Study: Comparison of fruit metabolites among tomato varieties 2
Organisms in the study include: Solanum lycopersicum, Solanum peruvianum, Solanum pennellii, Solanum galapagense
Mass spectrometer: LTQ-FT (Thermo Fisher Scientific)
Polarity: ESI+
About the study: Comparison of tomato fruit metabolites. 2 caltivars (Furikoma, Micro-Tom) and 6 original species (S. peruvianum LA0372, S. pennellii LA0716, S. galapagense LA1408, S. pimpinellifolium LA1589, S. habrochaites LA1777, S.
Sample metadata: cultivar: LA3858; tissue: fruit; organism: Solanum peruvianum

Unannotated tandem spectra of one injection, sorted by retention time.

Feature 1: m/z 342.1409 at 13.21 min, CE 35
180.146 / 100

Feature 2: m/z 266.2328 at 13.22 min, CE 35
158.989 / 2
166.216 / 5
167.110 / 6
174.009 / 9
194.079 / 2
201.929 / 45
202.906 / 6
220.095 / 8
221.164 / 4
223.226 / 4
225.116 / 2
226.770 / 3
228.998 / 3
238.020 / 100
248.003 / 16
249.137 / 11
251.214 / 7
257.089 / 9
258.311 / 2

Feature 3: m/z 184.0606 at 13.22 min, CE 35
166.069 / 100

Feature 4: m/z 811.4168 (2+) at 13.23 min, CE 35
308.243 / 3
456.130 / 3
609.299 / 2
666.180 / 12
666.831 / 4
671.996 / 3
680.314 / 67
681.391 / 6
722.748 / 12
723.515 / 7
728.255 / 7
736.713 / 100
737.434 / 33
788.508 / 25
789.453 / 3
793.556 / 8
794.247 / 8
801.830 / 4
995.344 / 6
1065.417 / 5
1066.498 / 7
1067.434 / 2
1164.469 / 8
1165.531 / 22
1166.546 / 8
1221.601 / 3
1222.562 / 11
1223.636 / 4

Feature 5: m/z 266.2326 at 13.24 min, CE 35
136.147 / 3
138.070 / 2
166.094 / 16
167.057 / 4
174.106 / 9
182.168 / 4
191.951 / 2
195.080 / 4
196.837 / 4
201.959 / 48
203.062 / 5
209.791 / 5
215.062 / 2
220.126 / 8
222.056 / 2
222.945 / 5
225.235 / 4
230.167 / 4
236.232 / 5
238.046 / 100
238.854 / 6
248.115 / 14
248.974 / 4
249.936 / 9
251.201 / 8
257.217 / 8
258.014 / 4

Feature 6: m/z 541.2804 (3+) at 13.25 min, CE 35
491.334 / 12
497.860 / 3
509.712 / 9
525.642 / 6
679.794 / 3
736.508 / 100
737.465 / 3

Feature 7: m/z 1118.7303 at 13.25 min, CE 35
1072.653 / 100

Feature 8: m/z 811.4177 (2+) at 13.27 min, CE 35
308.152 / 3
666.381 / 12
671.532 / 4
680.306 / 35
680.973 / 11
722.810 / 9
723.480 / 3
728.434 / 5
736.899 / 100
737.841 / 4
788.564 / 23
793.434 / 4
794.045 / 6
995.485 / 3
1065.558 / 4
1066.488 / 6
1164.556 / 6
1165.531 / 14
1166.552 / 5
1221.606 / 2
1222.520 / 5
1223.606 / 2
1359.727 / 2

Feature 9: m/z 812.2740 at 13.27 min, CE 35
308.082 / 24
488.098 / 11
632.099 / 2
650.171 / 6
666.710 / 14
667.474 / 3
680.169 / 19
681.032 / 46
722.706 / 4
723.611 / 13
728.629 / 6
736.675 / 29
737.472 / 100
738.444 / 5
788.363 / 3
789.138 / 20
794.187 / 11
795.133 / 3
802.675 / 8

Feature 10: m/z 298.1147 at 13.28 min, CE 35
166.084 / 100

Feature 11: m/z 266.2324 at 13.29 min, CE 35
119.162 / 6
138.028 / 4
145.151 / 2
166.075 / 20
174.057 / 4
182.073 / 3
184.986 / 3
185.883 / 3
195.237 / 4
202.092 / 47
203.039 / 7
206.229 / 4
207.114 / 4
222.069 / 6
222.968 / 8
230.281 / 3
234.104 / 3
238.007 / 100
238.996 / 3
248.187 / 13
249.122 / 12
251.170 / 5

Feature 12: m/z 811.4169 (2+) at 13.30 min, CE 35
666.238 / 16
666.944 / 4
671.873 / 2
679.941 / 16
680.625 / 42
722.752 / 10
723.448 / 4
728.126 / 6
736.904 / 100
737.907 / 6
788.283 / 14
788.976 / 7
793.519 / 10
794.312 / 4
801.997 / 3
994.599 / 2
995.485 / 3
1065.361 / 3
1066.375 / 7
1067.431 / 2
1164.513 / 6
1165.495 / 15
1166.535 / 4
1221.563 / 3
1222.624 / 7
1359.535 / 2

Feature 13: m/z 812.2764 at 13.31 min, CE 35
308.073 / 21
488.096 / 10
650.178 / 4
666.095 / 3
667.077 / 12
672.092 / 3
680.288 / 16
681.015 / 29
682.005 / 3
723.226 / 10
723.956 / 4
728.324 / 4
729.021 / 3
736.675 / 25
737.645 / 100
789.117 / 20
789.954 / 3
794.125 / 7
794.852 / 2
802.595 / 5

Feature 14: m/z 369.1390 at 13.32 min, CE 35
129.068 / 56
159.075 / 22
190.979 / 11
200.896 / 26
208.207 / 26
219.090 / 23
224.228 / 11
226.923 / 17
237.117 / 82
249.041 / 26
263.227 / 13
266.925 / 17
281.128 / 65
295.352 / 27
308.228 / 25
310.025 / 17
311.016 / 14
313.283 / 35
318.057 / 27
324.869 / 26
327.256 / 60
328.246 / 93
340.902 / 18
346.356 / 26
351.020 / 83
352.269 / 17
360.259 / 100
363.144 / 20

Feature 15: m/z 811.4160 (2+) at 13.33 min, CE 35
308.176 / 3
439.229 / 2
665.838 / 6
666.479 / 12
679.905 / 15
680.544 / 43
681.431 / 6
723.041 / 14
727.758 / 4
728.436 / 5
736.787 / 100
737.490 / 34
788.503 / 22
789.400 / 2
793.703 / 9
802.168 / 4
995.424 / 6
1065.537 / 4
1066.501 / 8
1164.564 / 9
1165.512 / 19
1166.476 / 6
1221.524 / 3
1222.580 / 9
1223.589 / 2

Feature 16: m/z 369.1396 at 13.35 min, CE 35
201.048 / 32
207.132 / 5
208.155 / 5
219.216 / 6
222.948 / 13
228.189 / 6
229.049 / 6
237.154 / 68
281.219 / 16
281.852 / 10
294.268 / 8
295.336 / 16
296.346 / 6
309.117 / 7
321.136 / 14
324.058 / 14
325.188 / 34
326.863 / 23
332.247 / 5
333.132 / 13
335.250 / 5
341.369 / 10
345.346 / 11
346.389 / 36
351.137 / 100
353.693 / 13
355.710 / 5
359.840 / 44

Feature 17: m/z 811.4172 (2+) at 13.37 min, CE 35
308.308 / 2
665.954 / 6
666.576 / 10
679.900 / 17
680.521 / 45
723.059 / 17
728.217 / 6
736.474 / 24
737.078 / 100
788.551 / 21
793.706 / 14
794.632 / 3
801.894 / 3
994.359 / 3
995.360 / 2
1065.395 / 5
1066.406 / 6
1067.408 / 3
1164.490 / 6
1165.512 / 18
1166.585 / 6
1221.514 / 3
1222.521 / 8
1223.712 / 3

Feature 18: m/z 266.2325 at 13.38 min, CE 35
119.138 / 2
166.190 / 14
167.104 / 12
173.997 / 4
174.869 / 2
185.123 / 2
195.128 / 12
202.040 / 48
206.115 / 4
220.027 / 4
222.127 / 9
222.939 / 5
225.040 / 3
229.978 / 4
238.045 / 100
242.866 / 4
248.062 / 10
249.073 / 6
251.104 / 3
256.997 / 11

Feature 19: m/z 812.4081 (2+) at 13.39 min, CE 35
308.112 / 5
667.077 / 9
680.516 / 28
681.285 / 32
682.116 / 5
722.779 / 4
723.929 / 16
727.942 / 3
728.846 / 3
736.777 / 25
737.793 / 100
789.440 / 20
794.320 / 5
795.110 / 6
803.023 / 4
995.461 / 4
996.461 / 3
997.464 / 3
1066.600 / 4
1067.623 / 5
1068.586 / 3
1165.563 / 11
1166.521 / 13
1167.568 / 11
1168.622 / 3
1222.465 / 5
1223.601 / 3
1224.599 / 4

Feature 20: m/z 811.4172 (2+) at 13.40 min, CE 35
665.795 / 2
666.506 / 9
680.394 / 50
681.410 / 4
722.871 / 9
723.591 / 4
727.759 / 3
728.470 / 4
736.928 / 100
737.889 / 6
788.507 / 21
789.470 / 2
793.608 / 7
995.443 / 4
1065.390 / 2
1066.507 / 5
1164.643 / 6
1165.503 / 13
1166.460 / 6
1221.664 / 2
1222.531 / 7

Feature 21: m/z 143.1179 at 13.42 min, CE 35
71.040 / 5
97.037 / 9
98.952 / 3
102.032 / 35
115.136 / 5
125.133 / 100
134.106 / 6

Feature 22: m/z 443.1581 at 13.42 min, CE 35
281.140 / 100

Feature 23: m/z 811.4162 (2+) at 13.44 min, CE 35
538.325 / 3
555.174 / 2
666.301 / 17
667.081 / 2
671.984 / 3
680.254 / 50
680.968 / 18
714.150 / 2
722.815 / 14
723.574 / 5
728.111 / 7
728.951 / 3
736.779 / 100
737.486 / 36
788.367 / 17
789.108 / 11
793.705 / 13
802.102 / 6
995.510 / 5
1065.358 / 4
1066.378 / 9
1067.468 / 2
1164.541 / 11
1165.481 / 19
1166.544 / 8
1221.739 / 5
1222.547 / 7
1223.612 / 4

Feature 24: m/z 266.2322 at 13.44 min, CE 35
166.216 / 18
167.129 / 9
174.123 / 6
197.214 / 2
201.992 / 61
206.167 / 4
222.987 / 8
225.220 / 3
228.960 / 4
230.240 / 2
237.988 / 100
238.949 / 5
248.248 / 10
249.030 / 11
251.145 / 4
252.009 / 4
253.930 / 4

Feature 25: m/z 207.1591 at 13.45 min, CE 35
89.033 / 23
119.154 / 2
145.185 / 33
151.054 / 100
161.062 / 4
176.157 / 2
178.981 / 2
189.017 / 10

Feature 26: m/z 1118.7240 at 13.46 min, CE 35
1060.555 / 100

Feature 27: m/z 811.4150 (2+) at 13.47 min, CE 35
308.273 / 3
456.302 / 2
666.213 / 13
666.896 / 3
680.392 / 58
681.450 / 3
682.618 / 2
722.892 / 17
728.037 / 7
736.825 / 100
737.603 / 24
788.538 / 21
793.696 / 11
794.636 / 3
802.111 / 5
994.428 / 2
995.508 / 4
1065.490 / 4
1066.396 / 8
1164.629 / 11
1165.555 / 15
1166.535 / 6
1221.537 / 4
1222.554 / 9
1223.587 / 3
1359.618 / 2

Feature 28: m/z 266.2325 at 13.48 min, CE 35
119.109 / 3
122.101 / 3
166.038 / 13
167.143 / 3
174.100 / 7
192.171 / 2
193.853 / 2
195.029 / 9
202.029 / 44
203.111 / 7
220.030 / 6
221.049 / 4
230.120 / 3
235.095 / 3
238.034 / 100
239.039 / 7
248.256 / 10
249.243 / 5
250.802 / 5

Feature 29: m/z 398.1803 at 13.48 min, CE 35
164.993 / 4
167.177 / 38
228.171 / 7
236.175 / 100
261.262 / 5
286.086 / 18
297.319 / 9
316.968 / 4
321.917 / 5
329.306 / 5
330.273 / 10
335.384 / 9
336.183 / 37
338.327 / 5
352.336 / 9
353.310 / 6
354.267 / 7
355.346 / 7
362.091 / 6
365.236 / 6
366.329 / 44
367.191 / 7
368.035 / 7
374.319 / 12
374.998 / 13
380.003 / 37
381.290 / 6
389.742 / 12

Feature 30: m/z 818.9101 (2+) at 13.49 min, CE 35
472.340 / 10
666.059 / 19
679.799 / 31
680.490 / 33
688.054 / 5
722.377 / 8
723.138 / 6
727.763 / 6
736.630 / 97
744.641 / 16
777.843 / 35
778.574 / 20
786.577 / 100
787.463 / 18
796.245 / 4
800.706 / 6
801.554 / 9
808.427 / 5
994.448 / 9
1065.407 / 18
1066.489 / 7
1164.539 / 30
1165.537 / 21
1166.553 / 6
1221.559 / 17
1222.543 / 12
1358.634 / 8
1359.657 / 5

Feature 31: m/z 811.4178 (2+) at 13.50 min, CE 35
308.269 / 2
666.278 / 15
666.950 / 4
680.221 / 49
680.948 / 22
722.789 / 16
723.471 / 6
727.947 / 5
728.616 / 3
736.754 / 100
737.459 / 36
788.462 / 24
793.681 / 13
794.387 / 3
802.006 / 4
994.426 / 3
995.433 / 3
1065.505 / 3
1066.500 / 8
1067.606 / 3
1164.509 / 10
1165.566 / 22
1166.526 / 5
1221.646 / 5
1222.510 / 10
1223.690 / 4
1359.675 / 3

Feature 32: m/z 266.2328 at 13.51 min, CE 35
136.003 / 4
147.154 / 2
166.073 / 13
167.044 / 2
174.133 / 5
175.124 / 4
192.166 / 27
193.134 / 4
194.168 / 2
195.124 / 4
200.098 / 4
201.974 / 50
202.907 / 4
206.036 / 2
220.228 / 12
222.251 / 5
223.138 / 4
229.992 / 2
237.972 / 100
239.050 / 6
248.144 / 21
249.197 / 22
250.862 / 3
257.025 / 15
257.777 / 11

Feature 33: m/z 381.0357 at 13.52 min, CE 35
312.000 / 33
312.985 / 100
338.259 / 4

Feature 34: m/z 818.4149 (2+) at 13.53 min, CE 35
437.038 / 3
472.318 / 6
571.220 / 6
642.324 / 6
665.872 / 5
666.580 / 5
680.080 / 48
687.541 / 5
722.488 / 16
727.677 / 4
736.517 / 52
744.588 / 10
777.838 / 29
778.560 / 11
786.581 / 100
800.800 / 6
801.590 / 8
808.337 / 3
994.400 / 9
1065.503 / 15
1066.477 / 5
1136.662 / 4
1164.537 / 33
1165.534 / 11
1221.548 / 14
1222.553 / 9
1358.586 / 7
1359.510 / 4

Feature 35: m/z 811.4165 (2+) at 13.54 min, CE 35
456.227 / 2
538.325 / 3
666.193 / 12
666.827 / 3
680.250 / 46
680.998 / 16
722.954 / 15
727.863 / 5
728.612 / 3
736.360 / 16
736.996 / 100
737.915 / 5
788.492 / 24
793.549 / 8
794.393 / 3
994.421 / 3
995.420 / 3
1065.492 / 4
1066.464 / 10
1164.494 / 8
1165.485 / 15
1166.479 / 6
1221.494 / 4
1222.543 / 9
1223.626 / 4

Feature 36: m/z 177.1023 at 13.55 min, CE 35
160.104 / 100

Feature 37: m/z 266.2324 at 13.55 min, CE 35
111.934 / 3
129.980 / 6
138.152 / 2
148.188 / 3
166.083 / 9
166.988 / 3
174.053 / 8
175.051 / 4
177.147 / 3
180.117 / 5
192.180 / 67
193.164 / 19
194.125 / 3
195.182 / 4
202.031 / 39
203.048 / 5
206.175 / 3
209.124 / 3
212.852 / 2
220.169 / 23
222.128 / 6
223.081 / 4
225.019 / 4
237.982 / 100
239.014 / 6
248.123 / 51
249.140 / 39
251.014 / 3

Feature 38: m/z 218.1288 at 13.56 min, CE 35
86.111 / 5
115.945 / 2
121.987 / 7
146.118 / 3
150.139 / 17
156.095 / 9
158.182 / 8
163.189 / 10
165.100 / 22
171.099 / 100
172.072 / 27
174.116 / 26
175.223 / 4
177.133 / 43
187.234 / 6
190.077 / 35
194.903 / 12
200.148 / 68
209.043 / 54
211.946 / 25

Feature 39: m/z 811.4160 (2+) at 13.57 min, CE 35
308.226 / 2
456.239 / 2
666.149 / 10
666.877 / 5
680.369 / 64
681.364 / 2
722.950 / 17
728.022 / 10
736.816 / 100
737.505 / 25
780.523 / 2
788.301 / 14
788.987 / 6
793.615 / 12
794.487 / 5
802.012 / 3
994.445 / 2
995.451 / 3
1065.547 / 5
1066.482 / 7
1067.478 / 3
1164.396 / 7
1165.526 / 18
1166.501 / 7
1221.425 / 4
1222.568 / 10
1223.530 / 2

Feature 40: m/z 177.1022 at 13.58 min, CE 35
160.127 / 100

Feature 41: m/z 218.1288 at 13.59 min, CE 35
71.928 / 4
72.983 / 21
106.136 / 2
121.992 / 8
123.155 / 7
130.005 / 7
131.073 / 7
144.088 / 7
146.101 / 7
152.194 / 2
154.069 / 9
156.180 / 18
158.182 / 15
171.145 / 100
172.224 / 70
173.000 / 14
173.909 / 4
175.873 / 2
176.906 / 53
181.040 / 27
181.896 / 6
183.167 / 17
186.027 / 3
194.954 / 12
200.098 / 57
201.249 / 18
209.137 / 40
211.824 / 47

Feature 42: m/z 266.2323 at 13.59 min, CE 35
119.071 / 4
130.162 / 4
135.980 / 4
138.148 / 4
152.178 / 3
166.086 / 9
167.050 / 10
173.930 / 7
175.007 / 4
180.220 / 8
192.146 / 67
193.138 / 17
195.241 / 6
202.122 / 39
203.067 / 4
204.251 / 4
205.110 / 4
206.070 / 4
220.145 / 21
221.216 / 3
223.130 / 5
230.218 / 3
238.068 / 100
239.190 / 6
248.038 / 45
249.112 / 48
257.221 / 28
258.165 / 12

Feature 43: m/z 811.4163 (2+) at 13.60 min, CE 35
456.386 / 3
666.153 / 13
667.050 / 4
680.274 / 51
681.048 / 10
722.798 / 14
723.468 / 3
727.751 / 4
728.463 / 4
736.441 / 25
737.045 / 100
737.956 / 6
780.577 / 2
788.325 / 19
789.055 / 11
793.639 / 9
794.419 / 3
802.159 / 5
994.362 / 3
995.426 / 3
1065.494 / 3
1066.435 / 9
1164.422 / 8
1165.550 / 19
1166.508 / 5
1221.473 / 3
1222.474 / 9
1223.479 / 3

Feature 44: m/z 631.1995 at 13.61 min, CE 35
289.127 / 5
307.187 / 33
349.204 / 3
469.060 / 100
613.222 / 2

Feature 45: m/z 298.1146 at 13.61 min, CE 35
152.043 / 100
166.077 / 9

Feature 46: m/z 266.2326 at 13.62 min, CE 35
166.089 / 7
172.116 / 7
174.029 / 9
175.047 / 3
192.121 / 27
193.170 / 4
194.245 / 3
202.089 / 49
220.187 / 7
221.059 / 5
223.166 / 6
227.054 / 4
229.159 / 4
230.021 / 3
237.934 / 100
238.954 / 3
245.990 / 2
248.088 / 24
249.170 / 27
250.788 / 6
257.132 / 35
258.180 / 28

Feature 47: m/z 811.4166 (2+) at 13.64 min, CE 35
308.222 / 2
666.209 / 12
666.959 / 4
679.846 / 10
680.524 / 53
722.752 / 11
723.432 / 4
727.700 / 3
728.487 / 3
736.325 / 16
736.984 / 100
737.910 / 6
788.529 / 21
793.563 / 8
794.582 / 2
802.033 / 3
994.458 / 2
995.468 / 3
1065.518 / 3
1066.503 / 8
1164.485 / 10
1165.557 / 17
1166.538 / 6
1221.356 / 3
1222.464 / 8
1223.287 / 2

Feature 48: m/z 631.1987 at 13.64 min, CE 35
307.098 / 40
349.148 / 2
468.995 / 100

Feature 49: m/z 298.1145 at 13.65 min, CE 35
152.102 / 100

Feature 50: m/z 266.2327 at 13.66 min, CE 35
166.039 / 13
167.180 / 4
174.213 / 6
175.084 / 2
178.110 / 2
192.144 / 4
193.121 / 3
194.981 / 8
200.774 / 3
202.054 / 60
220.164 / 4
223.100 / 3
237.976 / 100
239.044 / 7
248.175 / 12
249.243 / 21
250.868 / 5
258.239 / 30

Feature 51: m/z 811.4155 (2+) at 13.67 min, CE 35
308.179 / 3
666.152 / 12
667.058 / 3
671.845 / 2
680.256 / 48
680.945 / 13
682.758 / 3
722.781 / 16
723.481 / 6
728.108 / 7
736.724 / 100
737.411 / 43
788.534 / 27
789.477 / 3
793.339 / 6
794.097 / 6
802.052 / 6
994.490 / 2
995.410 / 3
1065.505 / 5
1066.501 / 9
1164.545 / 10
1165.470 / 19
1166.480 / 7
1221.577 / 3
1222.550 / 11
1223.499 / 2
